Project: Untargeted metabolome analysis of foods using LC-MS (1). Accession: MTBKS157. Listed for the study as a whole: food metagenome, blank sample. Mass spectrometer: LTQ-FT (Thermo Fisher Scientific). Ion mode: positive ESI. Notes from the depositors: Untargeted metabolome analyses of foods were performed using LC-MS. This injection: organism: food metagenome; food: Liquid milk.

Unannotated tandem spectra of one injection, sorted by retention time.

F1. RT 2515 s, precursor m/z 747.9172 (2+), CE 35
> 624.466   5.8
> 654.020   4.3
> 663.148   100.0
> 730.737   5.1
> 737.509   4.0
> 739.096   3.3
> 871.588   9.3
> 970.759   3.5
> 1320.637   5.8

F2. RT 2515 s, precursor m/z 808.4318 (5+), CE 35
> 782.479   3.9
> 785.692   14.6
> 786.324   3.7
> 789.391   100.0
> 897.269   3.2
> 941.629   4.8
> 990.727   3.0
> 1926.516   3.5
> 1994.371   5.7

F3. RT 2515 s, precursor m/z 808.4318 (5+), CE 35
> 782.091   7.7
> 785.618   22.3
> 786.296   10.6
> 788.810   9.8
> 789.490   100.0
> 897.313   9.3
> 1930.414   5.4
> 1937.698   6.8
> 1954.021   14.2
> 1967.768   6.9

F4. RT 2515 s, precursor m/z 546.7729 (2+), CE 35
> 205.062   12.9
> 415.267   66.8
> 416.270   55.1
> 538.511   15.5
> 678.421   73.6
> 679.378   100.0
> 680.372   48.5
> 888.578   18.2
> 889.511   56.6
> 890.489   31.8

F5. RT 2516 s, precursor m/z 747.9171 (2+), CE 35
> 515.404   7.8
> 624.458   7.5
> 644.631   4.7
> 654.416   7.8
> 663.022   100.0
> 730.714   6.5
> 737.399   6.0
> 871.589   13.1
> 970.719   5.7
> 1320.553   4.1

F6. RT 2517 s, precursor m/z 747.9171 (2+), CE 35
> 515.395   6.3
> 624.402   7.7
> 644.529   3.9
> 654.569   5.5
> 663.210   100.0
> 730.646   4.0
> 737.363   7.6
> 834.456   3.8
> 871.561   6.7
> 970.709   4.0

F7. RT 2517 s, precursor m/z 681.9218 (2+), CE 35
> 428.307   30.0
> 581.046   28.7
> 623.509   13.3
> 625.507   16.8
> 628.680   8.8
> 637.591   100.0
> 783.895   8.7
> 926.603   15.1
> 935.607   78.7
> 936.677   18.5

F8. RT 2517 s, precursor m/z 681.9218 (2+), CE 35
> 428.259   35.1
> 581.083   36.7
> 623.735   11.8
> 625.635   12.9
> 637.691   100.0
> 638.476   9.5
> 926.621   13.3
> 935.612   78.5
> 936.610   31.4
> 1039.541   16.5

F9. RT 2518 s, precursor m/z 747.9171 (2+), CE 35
> 515.276   3.9
> 654.709   6.5
> 663.534   100.0
> 731.285   5.3
> 732.013   3.8
> 737.545   4.2
> 739.718   3.5
> 871.706   4.1
> 872.646   4.4
> 970.665   3.6

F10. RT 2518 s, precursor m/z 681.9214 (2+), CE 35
> 428.310   33.1
> 572.405   10.9
> 581.023   32.5
> 623.395   13.9
> 625.616   17.8
> 637.626   100.0
> 806.640   11.0
> 935.591   73.4
> 936.685   24.9
> 1039.628   12.2

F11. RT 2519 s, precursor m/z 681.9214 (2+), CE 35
> 428.242   48.5
> 580.874   29.6
> 581.528   23.3
> 623.728   25.0
> 625.458   17.8
> 637.456   87.5
> 638.144   61.7
> 935.609   100.0
> 936.605   37.8
> 1039.587   18.7

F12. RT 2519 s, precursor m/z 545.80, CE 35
> 460.855   100.0
> 461.490   10.3
> 496.153   4.4

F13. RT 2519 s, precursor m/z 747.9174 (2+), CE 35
> 655.112   5.9
> 663.566   100.0
> 664.660   4.5
> 731.173   6.4
> 737.372   4.3
> 871.580   5.6
> 872.587   5.6
> 981.515   4.0
> 1208.585   4.6
> 1321.569   5.5

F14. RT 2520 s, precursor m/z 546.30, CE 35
> 415.317   4.9
> 460.931   100.0
> 461.918   3.3

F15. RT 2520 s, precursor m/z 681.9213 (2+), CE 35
> 428.280   33.6
> 580.910   36.1
> 623.449   14.4
> 625.780   18.8
> 628.797   13.8
> 637.578   100.0
> 926.644   14.8
> 935.614   83.2
> 936.627   31.4
> 1039.633   16.1

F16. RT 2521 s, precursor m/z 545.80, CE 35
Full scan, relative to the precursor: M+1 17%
> 460.870   100.0

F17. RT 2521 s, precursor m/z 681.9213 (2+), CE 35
> 339.176   11.3
> 428.361   33.4
> 581.083   22.2
> 625.633   15.2
> 629.199   9.9
> 637.651   100.0
> 926.628   9.3
> 935.692   56.5
> 936.657   30.7
> 937.589   11.8

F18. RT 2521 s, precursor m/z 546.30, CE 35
> 415.349   3.1
> 461.038   100.0

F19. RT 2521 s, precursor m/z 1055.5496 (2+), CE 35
> 705.424   24.8
> 987.994   100.0
> 1037.628   49.7
> 1405.640   34.6
> 1901.424   39.8
> 1966.036   74.8
> 1973.161   26.0
> 1976.229   41.6
> 1991.267   68.4
> 1997.449   56.4

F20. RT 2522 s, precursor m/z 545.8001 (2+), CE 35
> 460.862   100.0
> 676.449   6.6
> 681.029   16.7
> 920.474   14.2

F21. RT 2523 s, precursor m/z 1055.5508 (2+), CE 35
> 705.444   42.2
> 952.374   35.3
> 979.053   32.1
> 987.959   100.0
> 1037.688   63.7
> 1405.655   62.9
> 1455.772   29.3
> 1941.966   53.4
> 1963.138   54.4
> 1970.181   32.2

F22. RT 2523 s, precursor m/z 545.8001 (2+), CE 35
> 461.029   100.0
> 462.074   4.2
> 676.548   5.4
> 678.387   4.4
> 681.226   19.2
> 920.510   10.5
> 921.573   6.4

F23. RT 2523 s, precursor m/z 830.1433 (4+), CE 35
> 492.478   27.4
> 779.323   89.9
> 856.200   7.8
> 884.513   16.9
> 983.552   25.5
> 984.611   8.7
> 1168.138   93.7
> 1168.794   100.0
> 1968.531   8.1
> 1988.321   36.8

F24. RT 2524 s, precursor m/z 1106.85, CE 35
> 983.549   25.0
> 984.762   12.9
> 1035.229   14.2
> 1035.885   34.1
> 1041.595   100.0
> 1052.641   12.6
> 1068.207   99.1
> 1070.575   11.3
> 1074.128   73.2
> 1074.780   15.8

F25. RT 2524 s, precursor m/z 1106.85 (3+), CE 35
> 983.595   15.1
> 1035.640   24.8
> 1041.548   75.3
> 1068.214   60.2
> 1074.179   44.6
> 1875.669   16.4
> 1903.899   13.3
> 1977.297   100.0
> 1985.186   25.3
> 1986.961   7.5

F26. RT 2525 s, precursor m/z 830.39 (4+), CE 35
> 492.442   15.1
> 779.290   54.2
> 812.677   5.4
> 884.547   9.2
> 983.526   14.5
> 1168.319   100.0
> 1275.156   5.8
> 1875.312   7.9
> 1990.511   6.4
> 1991.844   6.2

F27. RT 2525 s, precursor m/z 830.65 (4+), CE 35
> 779.237   42.3
> 1168.441   100.0
> 1169.194   30.1
> 1894.153   63.2
> 1936.801   49.1
> 1948.129   29.1
> 1969.026   31.5
> 1977.674   36.6
> 1986.687   33.6
> 1996.195   47.8

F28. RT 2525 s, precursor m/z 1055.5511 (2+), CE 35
> 1032.629   13.9
> 1947.437   17.6
> 1967.361   100.0
> 1968.861   13.4
> 1980.229   51.0
> 1982.002   24.2
> 1983.030   27.6
> 1988.252   16.1
> 1997.109   15.6
> 1997.885   19.4

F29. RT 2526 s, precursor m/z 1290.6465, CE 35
> 980.428   28.6
> 1177.976   100.0
> 1251.694   29.0
> 1253.986   33.4
> 1257.272   31.4
> 1258.058   30.6
> 1262.396   24.4
> 1264.598   23.1
> 1265.313   33.9
> 1268.187   33.2

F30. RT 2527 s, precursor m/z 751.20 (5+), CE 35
> 681.926   36.4
> 684.501   40.3
> 688.998   100.0
> 716.401   81.5
> 721.132   71.6
> 740.584   34.9
> 852.207   49.0
> 871.576   34.6
> 960.987   40.4
> 1998.991   55.5
